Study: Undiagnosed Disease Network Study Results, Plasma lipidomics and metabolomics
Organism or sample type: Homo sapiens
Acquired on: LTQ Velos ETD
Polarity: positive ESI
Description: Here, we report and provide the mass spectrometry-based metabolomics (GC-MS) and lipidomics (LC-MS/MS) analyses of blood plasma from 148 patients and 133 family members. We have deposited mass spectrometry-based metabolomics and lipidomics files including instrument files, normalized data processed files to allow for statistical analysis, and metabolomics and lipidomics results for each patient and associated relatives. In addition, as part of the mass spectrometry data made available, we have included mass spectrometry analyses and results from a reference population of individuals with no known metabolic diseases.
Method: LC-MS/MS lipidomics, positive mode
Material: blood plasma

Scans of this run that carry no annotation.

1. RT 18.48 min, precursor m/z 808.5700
(184.051 100%) (185.026 16%) (186.032 2%)

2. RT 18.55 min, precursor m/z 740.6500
(184.048 100%) (185.049 27%) (710.828 18%) (722.756 14%) (186.077 9%) (599.548 6%)

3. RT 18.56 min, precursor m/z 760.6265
(577.563 100%) (701.555 50%) (578.566 13%) (146.982 11%) (702.560 7%) (760.629 4%)
(537.570 3%) (184.073 3%) (555.581 2%)

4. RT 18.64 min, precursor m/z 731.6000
(184.016 100%) (185.070 29%) (713.642 19%) (682.173 11%) (186.097 9%)

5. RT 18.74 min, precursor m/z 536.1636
(281.051 100%) (299.061 67%) (149.045 51%) (415.036 43%) (344.976 19%) (147.066 16%)
(341.018 15%) (221.084 14%) (326.965 14%) (359.028 11%)

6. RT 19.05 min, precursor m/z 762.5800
(184.073 100%) (186.077 44%) (185.077 42%) (187.081 10%) (125.000 4%)

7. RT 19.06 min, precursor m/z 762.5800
(184.049 100%) (186.055 53%) (185.062 48%) (187.053 14%) (188.147 2%)

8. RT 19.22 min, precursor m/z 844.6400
(184.073 100%) (601.518 18%) (146.982 17%) (623.501 16%) (822.529 12%) (502.330 10%)
(504.343 7%) (600.298 6%) (747.499 6%) (282.042 4%)

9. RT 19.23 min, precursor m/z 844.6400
(806.660 100%) (786.614 69%) (807.624 26%) (785.579 21%) (184.024 5%) (784.541 3%)
(683.281 3%) (826.718 3%) (502.374 2%)

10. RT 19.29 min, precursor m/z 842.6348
(784.733 100%) (783.551 97%) (659.589 13%)

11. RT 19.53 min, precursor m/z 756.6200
(184.073 100%) (185.077 32%) (186.077 23%) (756.623 3%) (187.081 3%)

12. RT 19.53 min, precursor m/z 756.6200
(184.082 100%) (185.067 34%) (186.056 21%) (632.672 5%) (187.137 2%)

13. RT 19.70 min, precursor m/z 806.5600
(623.500 100%) (146.982 48%) (747.492 45%) (601.518 26%) (806.566 24%) (184.073 10%)
(491.252 3%)

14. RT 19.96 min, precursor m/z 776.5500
(184.073 100%) (146.981 82%) (593.532 53%) (185.077 46%) (186.078 39%) (386.276 39%)
(571.551 27%) (387.282 23%) (592.524 20%) (717.521 17%)

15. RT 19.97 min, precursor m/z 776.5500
(391.322 100%) (390.330 84%) (716.622 54%) (392.296 47%) (758.665 44%) (717.636 35%)
(386.347 28%) (184.078 22%) (385.327 18%) (757.695 18%)

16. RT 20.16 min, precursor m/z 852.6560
(793.699 100%) (794.645 90%) (792.685 50%) (669.662 23%) (490.462 21%) (817.764 15%)
(834.198 14%) (735.742 13%) (834.901 12%) (823.593 10%)

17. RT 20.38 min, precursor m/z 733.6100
(184.073 100%) (185.077 26%) (186.077 11%) (125.000 2%)

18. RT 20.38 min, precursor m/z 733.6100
(184.060 100%) (185.053 28%) (715.677 20%) (186.048 10%)

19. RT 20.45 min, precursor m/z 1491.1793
(943.781 100%) (760.700 69%) (731.691 49%) (774.742 8%) (745.713 4%)

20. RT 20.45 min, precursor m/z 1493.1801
(944.780 100%) (761.661 64%) (945.858 60%) (732.675 49%) (943.796 44%) (760.669 41%)
(762.652 33%) (731.660 32%) (733.660 22%) (775.706 8%)

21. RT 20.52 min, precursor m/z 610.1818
(355.070 100%) (221.084 31%) (285.009 21%) (281.051 20%) (400.984 15%) (149.045 14%)
(299.061 14%) (266.999 11%) (415.036 11%) (239.095 9%)

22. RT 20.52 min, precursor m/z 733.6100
(184.073 100%) (185.077 25%) (186.077 11%) (125.000 2%)

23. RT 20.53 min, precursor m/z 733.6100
(183.992 100%) (185.039 27%) (715.572 17%) (186.037 16%)

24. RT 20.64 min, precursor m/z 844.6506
(786.742 100%) (184.068 27%) (785.768 18%) (844.643 15%) (784.522 9%) (504.517 8%)
(659.789 6%) (526.448 5%) (814.677 4%) (661.629 4%)

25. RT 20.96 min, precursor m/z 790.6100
(184.073 100%) (186.077 42%) (185.077 41%) (187.081 9%) (125.000 4%)

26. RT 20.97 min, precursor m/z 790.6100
(184.076 100%) (185.051 44%) (186.076 35%) (187.058 8%)

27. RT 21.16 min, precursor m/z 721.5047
(663.607 100%) (703.895 100%) (184.119 63%) (686.382 39%) (597.730 31%) (607.640 29%)
(205.156 24%) (635.682 23%) (537.406 23%) (185.116 23%)

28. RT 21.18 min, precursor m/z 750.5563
(184.073 100%) (185.077 22%) (146.982 15%) (186.077 8%) (626.519 6%) (604.536 6%)
(125.000 3%) (625.512 2%)

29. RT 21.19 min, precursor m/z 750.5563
(625.603 100%) (626.581 85%) (184.075 82%) (185.050 19%) (390.280 11%) (663.597 9%)
(732.648 5%) (364.360 5%) (609.649 5%) (706.488 4%)

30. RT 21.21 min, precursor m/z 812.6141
(184.047 100%) (752.610 8%) (185.035 8%) (753.611 5%) (794.779 4%) (793.758 3%)

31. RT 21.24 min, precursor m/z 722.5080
(664.615 100%) (663.450 48%) (625.578 36%) (705.715 23%) (599.667 22%) (706.674 19%)
(598.930 14%) (704.838 9%) (714.499 8%) (593.452 7%)

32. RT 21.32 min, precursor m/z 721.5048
(184.073 100%) (185.077 23%) (186.078 12%) (672.323 2%)

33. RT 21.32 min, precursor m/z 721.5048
(184.149 100%) (185.163 20%) (186.106 14%) (597.686 8%) (704.741 8%) (661.530 5%)
(702.663 5%) (283.198 5%) (703.802 4%) (461.301 3%)

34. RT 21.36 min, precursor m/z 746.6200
(184.105 100%) (605.631 40%) (185.049 16%) (728.709 11%) (604.651 6%) (603.628 3%)

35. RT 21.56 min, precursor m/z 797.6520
(184.023 100%) (779.658 17%) (738.647 9%) (797.661 6%) (185.007 4%) (737.574 4%)
(755.531 3%)

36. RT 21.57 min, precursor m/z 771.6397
(184.059 100%) (711.558 17%) (753.643 13%) (712.550 5%) (710.624 3%) (185.045 3%)

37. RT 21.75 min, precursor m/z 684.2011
(341.017 100%) (359.028 74%) (355.069 68%) (221.084 46%) (429.088 39%) (149.045 28%)
(225.043 26%) (281.051 19%) (285.009 18%) (400.984 16%)

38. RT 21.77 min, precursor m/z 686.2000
(343.015 100%) (361.026 80%) (341.017 79%) (359.028 70%) (357.067 70%) (221.084 63%)
(355.069 58%) (431.086 49%) (149.045 49%) (342.018 48%)

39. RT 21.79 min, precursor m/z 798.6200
(184.063 100%) (185.026 15%) (186.063 2%)

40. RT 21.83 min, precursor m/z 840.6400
(184.042 100%) (185.019 19%) (186.005 5%) (781.622 4%) (780.495 3%)

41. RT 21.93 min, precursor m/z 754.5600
(393.345 100%) (392.361 71%) (394.326 49%) (736.687 38%) (362.323 23%) (363.320 14%)
(361.322 14%) (735.714 12%)

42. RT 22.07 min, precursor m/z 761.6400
(184.040 100%) (185.074 31%) (743.746 22%) (186.086 10%) (742.795 4%)

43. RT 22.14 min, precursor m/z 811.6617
(184.126 100%) (752.623 56%) (751.684 35%) (793.759 18%) (753.597 10%) (628.644 8%)
(794.729 6%) (627.645 5%) (185.034 3%)

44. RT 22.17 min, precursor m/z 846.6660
(788.658 100%) (787.676 32%) (816.478 11%) (846.657 3%) (786.760 2%) (753.646 2%)
(829.664 2%)

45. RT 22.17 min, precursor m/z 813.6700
(184.061 100%) (794.744 22%) (185.056 18%) (753.625 14%) (795.757 6%) (754.621 3%)
(186.043 2%) (752.670 2%)

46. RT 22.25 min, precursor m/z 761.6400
(184.068 100%) (185.070 27%) (743.720 20%) (186.043 11%) (742.606 2%)

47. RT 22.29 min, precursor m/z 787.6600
(184.067 100%) (185.034 22%) (769.681 19%) (186.053 8%) (768.647 5%)

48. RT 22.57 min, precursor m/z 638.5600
(311.294 100%) (283.263 93%) (620.599 25%) (338.276 17%) (340.290 16%) (339.281 13%)
(603.529 13%) (582.253 12%) (341.295 12%) (255.231 8%)

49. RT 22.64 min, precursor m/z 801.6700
(184.091 100%) (782.803 17%) (185.042 17%) (783.793 9%) (186.064 3%)

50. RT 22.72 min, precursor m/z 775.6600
(184.083 100%) (185.057 20%) (756.746 15%) (757.776 10%) (186.045 5%)

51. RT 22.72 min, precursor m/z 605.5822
(588.561 100%) (570.569 65%) (299.216 60%) (346.333 48%) (587.946 13%) (569.675 4%)
(300.181 3%) (345.286 2%) (586.575 2%)

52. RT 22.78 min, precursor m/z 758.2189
(281.051 100%) (341.017 68%) (299.061 68%) (149.045 59%) (415.036 57%) (359.028 51%)
(221.084 50%) (355.069 46%) (184.073 32%) (225.043 27%)

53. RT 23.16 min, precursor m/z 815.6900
(184.073 100%) (185.076 28%) (797.746 26%) (186.074 9%) (796.798 2%)

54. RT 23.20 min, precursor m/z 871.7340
(688.601 100%) (812.616 46%) (853.730 18%) (687.685 12%) (633.518 9%) (813.588 9%)
(689.656 7%) (854.637 5%) (835.859 5%) (852.772 5%)

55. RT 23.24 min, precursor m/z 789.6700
(184.101 100%) (185.011 17%) (770.732 16%) (771.734 9%) (186.032 3%)

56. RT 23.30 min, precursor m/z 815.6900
(184.079 100%) (797.719 28%) (185.042 26%) (186.032 9%) (806.879 3%)

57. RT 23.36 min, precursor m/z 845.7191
(845.728 100%) (816.761 93%) (836.481 83%) (816.072 78%) (837.272 62%) (827.507 33%)
(630.721 30%) (786.638 15%) (184.074 14%) (631.670 14%)

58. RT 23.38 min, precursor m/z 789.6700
(184.066 100%) (185.027 21%) (771.681 13%) (770.681 9%) (186.045 4%)

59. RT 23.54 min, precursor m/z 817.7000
(184.018 100%) (185.015 26%) (799.764 13%) (186.054 10%) (798.940 2%)

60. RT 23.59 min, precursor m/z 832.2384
(355.070 100%) (281.051 48%) (221.084 46%) (149.045 33%) (299.061 33%) (341.018 24%)
(285.009 22%) (415.036 22%) (359.028 18%) (225.043 17%)

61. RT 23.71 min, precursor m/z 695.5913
(677.582 100%) (635.458 88%) (678.501 58%) (607.434 37%) (637.687 34%) (565.547 29%)
(621.542 29%) (651.472 27%) (439.165 20%) (309.308 19%)

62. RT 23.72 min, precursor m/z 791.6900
(184.049 100%) (667.665 57%) (666.651 50%) (185.028 21%) (773.694 10%) (618.635 6%)
(772.670 6%) (186.139 5%) (731.735 3%) (774.615 2%)

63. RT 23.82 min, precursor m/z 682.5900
(384.343 100%) (385.320 62%) (383.346 52%) (465.395 48%) (464.430 44%) (521.489 33%)
(493.463 29%) (520.490 20%) (492.470 18%) (463.407 15%)

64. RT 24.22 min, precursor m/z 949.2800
(817.756 100%) (931.829 49%) (837.722 35%) (930.914 29%) (816.771 26%) (888.788 16%)
(838.804 15%) (859.888 12%) (657.541 11%) (863.639 11%)

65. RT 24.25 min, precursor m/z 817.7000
(184.092 100%) (799.780 31%) (185.091 28%) (186.082 11%)

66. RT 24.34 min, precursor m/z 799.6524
(184.073 100%) (185.077 15%) (264.268 5%) (265.271 3%) (186.078 3%) (125.000 3%)
(615.626 3%) (616.628 2%)

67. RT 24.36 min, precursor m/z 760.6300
(743.729 100%) (742.915 36%) (599.570 18%) (463.440 17%) (462.437 15%) (464.436 14%)
(465.456 13%) (598.584 12%) (725.705 9%) (184.091 8%)

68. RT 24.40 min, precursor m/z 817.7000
(184.067 100%) (799.804 29%) (185.038 26%) (186.069 9%) (799.020 3%)

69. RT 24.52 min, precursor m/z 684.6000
(384.388 100%) (385.355 62%) (383.397 54%) (495.510 51%) (666.773 48%) (494.543 44%)
(467.468 40%) (466.466 38%) (523.553 32%) (667.682 31%)

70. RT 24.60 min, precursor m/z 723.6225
(705.667 100%) (706.574 100%) (663.498 68%) (593.443 42%) (635.365 40%) (705.027 40%)
(665.592 38%) (664.400 33%) (479.352 31%) (405.274 25%)

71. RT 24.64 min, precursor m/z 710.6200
(412.386 100%) (411.443 59%) (492.459 54%) (520.491 49%) (413.373 45%) (493.431 37%)
(521.477 36%) (491.459 20%) (519.518 15%) (693.634 10%)

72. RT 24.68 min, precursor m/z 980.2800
(429.022 100%) (503.087 86%) (281.017 55%) (355.051 42%) (340.979 27%) (963.111 15%)
(298.980 14%) (414.995 8%) (502.469 7%) (266.956 7%)

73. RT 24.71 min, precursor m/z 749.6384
(749.629 100%) (731.584 12%) (689.496 11%) (625.674 7%) (430.346 7%) (732.539 6%)
(619.412 6%) (441.335 6%) (675.375 5%) (431.324 4%)

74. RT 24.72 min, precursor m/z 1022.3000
(1003.901 100%) (937.705 96%) (874.901 73%) (962.707 71%) (963.971 65%) (663.764 63%)
(961.994 57%) (1005.055 53%) (959.787 41%) (927.949 39%)

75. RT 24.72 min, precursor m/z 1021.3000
(936.633 100%) (1003.101 63%) (663.752 60%) (851.844 57%) (961.842 54%) (960.895 46%)
(1004.020 45%) (864.065 33%) (963.768 29%) (885.582 28%)

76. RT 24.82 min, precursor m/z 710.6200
(412.387 100%) (413.367 67%) (411.391 50%) (465.381 48%) (464.419 44%) (710.611 40%)
(549.487 29%) (693.562 20%) (548.513 16%) (463.388 15%)

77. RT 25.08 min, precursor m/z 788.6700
(771.695 100%) (770.735 52%) (599.519 20%) (598.509 18%) (492.413 18%) (491.394 17%)
(490.421 16%) (493.412 12%) (753.710 8%) (489.420 8%)

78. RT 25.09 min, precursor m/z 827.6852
(184.073 100%) (827.695 22%) (339.094 21%) (323.096 16%) (185.075 9%) (299.151 8%)
(109.100 8%) (168.021 8%) (165.163 7%) (657.519 7%)

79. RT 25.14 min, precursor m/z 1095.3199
(1077.894 100%) (1077.048 59%) (1035.395 45%) (1059.213 29%) (1037.115 29%) (1076.270 27%)
(1049.174 26%) (545.527 26%) (1010.283 25%) (788.955 24%)

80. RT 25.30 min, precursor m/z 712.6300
(412.435 100%) (494.501 67%) (411.480 59%) (413.406 57%) (523.536 53%) (495.482 53%)
(522.554 50%) (694.733 35%) (695.720 27%) (493.538 21%)

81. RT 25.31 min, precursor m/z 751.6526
(733.785 100%) (432.464 96%) (691.395 66%) (734.670 41%) (633.701 40%) (434.522 32%)
(433.509 30%) (693.659 27%) (732.771 25%) (551.535 22%)

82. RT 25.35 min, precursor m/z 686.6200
(412.349 100%) (686.626 92%) (413.352 79%) (525.477 71%) (441.383 69%) (469.413 68%)
(497.445 66%) (440.380 58%) (468.411 57%) (496.444 51%)

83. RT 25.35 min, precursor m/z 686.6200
(412.334 100%) (413.330 92%) (469.405 89%) (441.383 72%) (440.402 71%) (497.443 69%)
(468.419 68%) (525.494 62%) (411.378 46%) (496.463 44%)

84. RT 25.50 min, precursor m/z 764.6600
(747.679 100%) (746.694 86%) (466.423 79%) (465.438 72%) (602.586 69%) (464.443 67%)
(603.558 57%) (467.409 39%) (463.491 34%) (601.648 14%)

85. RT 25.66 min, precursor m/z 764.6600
(747.772 100%) (468.491 32%) (467.478 27%) (746.889 27%) (469.483 26%) (729.784 26%)
(465.432 22%) (466.498 22%) (603.622 22%) (490.459 19%)

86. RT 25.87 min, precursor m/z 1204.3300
(429.054 100%) (355.063 74%) (431.101 62%) (503.107 53%) (430.094 51%) (280.978 45%)
(505.077 37%) (1187.340 33%) (341.014 30%) (357.047 28%)

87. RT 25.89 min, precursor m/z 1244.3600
(1226.061 100%) (1227.131 93%) (1187.065 62%) (1208.780 47%) (798.539 21%) (1128.122 20%)
(1184.302 20%) (575.545 19%) (1181.940 18%) (646.524 17%)

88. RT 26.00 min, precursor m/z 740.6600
(440.480 100%) (523.551 86%) (441.467 75%) (522.577 65%) (439.462 38%) (723.840 34%)
(495.527 31%) (551.589 31%) (494.533 31%) (722.793 29%)

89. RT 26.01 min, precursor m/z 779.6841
(744.606 100%) (762.648 51%) (761.868 46%) (719.560 19%) (521.513 17%) (761.093 17%)
(721.511 13%) (654.665 13%) (522.741 13%) (507.367 12%)

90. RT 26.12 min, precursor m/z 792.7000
(602.666 100%) (774.779 90%) (494.450 78%) (492.593 69%) (493.526 63%) (775.671 60%)
(603.544 43%) (601.838 32%) (495.408 26%) (756.742 12%)

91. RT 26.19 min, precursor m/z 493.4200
(265.222 100%) (155.119 45%) (321.347 23%) (247.241 21%) (320.253 19%) (229.223 17%)
(135.086 12%) (419.389 10%) (121.098 10%) (137.111 9%)

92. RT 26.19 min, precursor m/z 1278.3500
(355.065 100%) (429.125 69%) (430.097 46%) (431.138 36%) (503.180 34%) (281.097 32%)
(356.077 31%) (341.099 29%) (505.183 28%) (504.102 28%)

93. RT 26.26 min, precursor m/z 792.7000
(775.804 100%) (603.614 43%) (494.506 39%) (493.519 36%) (495.477 34%) (492.491 32%)
(602.643 29%) (774.804 25%) (757.867 18%) (496.521 16%)

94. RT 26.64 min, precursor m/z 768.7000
(468.499 100%) (469.482 73%) (494.485 54%) (579.567 48%) (495.491 48%) (467.456 38%)
(522.539 34%) (523.533 33%) (578.595 31%) (751.765 31%)

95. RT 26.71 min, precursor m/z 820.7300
(803.846 100%) (603.598 74%) (521.545 59%) (522.549 54%) (602.652 50%) (523.530 48%)
(520.556 44%) (519.557 15%) (785.906 12%) (601.643 11%)

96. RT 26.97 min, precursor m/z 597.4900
(317.294 100%) (319.319 45%) (337.325 36%) (523.521 30%) (541.526 29%) (579.516 24%)
(261.246 20%) (263.270 19%) (505.516 14%) (299.275 13%)

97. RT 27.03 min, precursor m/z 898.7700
(881.862 100%) (881.036 25%) (601.596 19%) (599.557 19%) (602.592 16%) (600.585 15%)
(598.573 14%) (603.579 14%) (863.868 6%) (597.581 5%)

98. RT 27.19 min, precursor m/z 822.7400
(523.518 100%) (522.605 98%) (605.646 53%) (805.778 39%) (521.692 37%) (604.656 33%)
(603.664 8%) (524.260 3%) (577.588 3%) (551.565 2%)

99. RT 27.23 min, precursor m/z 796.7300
(496.496 100%) (497.487 75%) (522.506 70%) (523.484 57%) (495.505 54%) (579.579 47%)
(578.576 46%) (779.809 25%) (521.517 23%) (494.500 16%)

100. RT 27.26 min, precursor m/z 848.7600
(831.847 100%) (603.610 72%) (602.624 58%) (549.562 57%) (550.554 55%) (551.557 55%)
(548.565 38%) (575.564 16%) (547.543 14%) (574.594 14%)

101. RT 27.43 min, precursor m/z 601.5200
(319.340 100%) (265.299 53%) (263.293 52%) (339.350 35%) (527.565 29%) (320.299 26%)
(545.568 25%) (245.282 21%) (321.317 20%) (337.361 19%)

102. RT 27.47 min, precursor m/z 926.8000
(909.850 100%) (908.881 40%) (626.563 15%) (602.551 15%) (627.569 15%) (628.601 12%)
(603.555 12%) (601.570 9%) (629.561 9%) (599.546 8%)

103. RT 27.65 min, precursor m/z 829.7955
(570.547 100%) (523.472 46%) (225.221 11%) (95.084 7%) (109.101 6%) (123.116 5%)
(93.005 5%) (272.300 4%) (691.012 4%) (649.086 4%)

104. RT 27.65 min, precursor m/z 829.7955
(570.666 100%) (523.619 42%) (571.477 21%) (524.538 8%) (812.954 6%)

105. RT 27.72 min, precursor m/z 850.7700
(551.493 100%) (550.490 96%) (605.541 49%) (604.537 35%) (577.510 31%) (549.487 28%)
(576.506 22%) (579.525 19%) (578.521 15%) (265.252 9%)

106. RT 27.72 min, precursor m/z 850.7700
(551.521 100%) (550.555 95%) (605.557 53%) (833.832 37%) (549.576 37%) (604.585 36%)
(577.573 30%) (576.590 25%) (579.572 14%) (578.576 14%)

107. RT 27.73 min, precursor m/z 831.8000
(572.585 100%) (571.620 88%) (524.506 37%) (525.483 34%) (570.578 25%) (603.540 17%)
(814.840 14%) (549.520 12%) (523.538 12%) (575.503 8%)

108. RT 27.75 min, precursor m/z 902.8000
(602.690 100%) (603.596 66%) (885.893 52%) (885.019 51%) (604.558 41%) (601.752 38%)
(605.546 21%) (867.904 7%) (866.903 5%) (884.343 3%)

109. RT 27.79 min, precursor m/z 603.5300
(603.528 100%) (265.309 11%) (320.322 5%) (319.334 4%) (321.308 3%) (546.564 3%)
(528.587 3%) (339.350 3%) (263.308 2%) (529.570 2%)

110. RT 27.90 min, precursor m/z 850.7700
(577.523 100%) (576.560 90%) (553.529 90%) (552.566 84%) (551.570 40%) (575.524 24%)
(833.793 15%) (550.561 9%) (579.593 9%) (850.761 8%)

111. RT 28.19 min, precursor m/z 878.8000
(578.641 100%) (579.525 63%) (604.674 56%) (577.725 39%) (605.602 37%) (861.908 19%)
(603.692 18%) (860.913 11%)

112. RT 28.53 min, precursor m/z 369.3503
(369.348 100%) (243.225 52%) (161.175 33%) (233.225 33%) (287.245 33%) (257.239 30%)
(259.246 27%) (135.128 27%) (203.210 25%) (147.120 25%)

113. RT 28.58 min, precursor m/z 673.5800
(303.295 100%) (304.255 70%) (305.237 6%)

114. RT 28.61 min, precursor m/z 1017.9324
(369.370 100%) (649.661 61%) (647.669 29%) (493.524 10%) (565.551 7%) (729.778 5%)
(737.865 3%) (243.238 3%) (661.644 3%) (287.262 2%)

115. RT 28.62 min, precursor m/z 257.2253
(175.147 100%) (161.109 72%) (147.111 52%) (135.101 47%) (201.120 39%) (149.097 32%)
(121.077 23%) (187.107 21%) (215.152 15%) (95.082 12%)

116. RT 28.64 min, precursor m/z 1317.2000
(1299.248 100%) (1300.117 48%) (949.073 26%) (1282.138 24%) (833.230 23%) (890.952 21%)
(569.268 19%) (827.761 16%) (824.821 15%) (1185.978 14%)

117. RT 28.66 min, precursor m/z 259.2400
(259.243 100%) (203.210 72%) (147.146 61%) (189.188 35%) (133.085 33%) (175.183 30%)
(161.144 22%) (149.135 21%) (163.169 21%) (177.192 17%)

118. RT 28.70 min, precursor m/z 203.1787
(147.083 100%) (121.088 81%) (203.181 64%) (175.226 37%) (133.058 35%) (161.095 31%)
(95.109 23%) (109.088 20%) (135.099 17%) (143.113 5%)
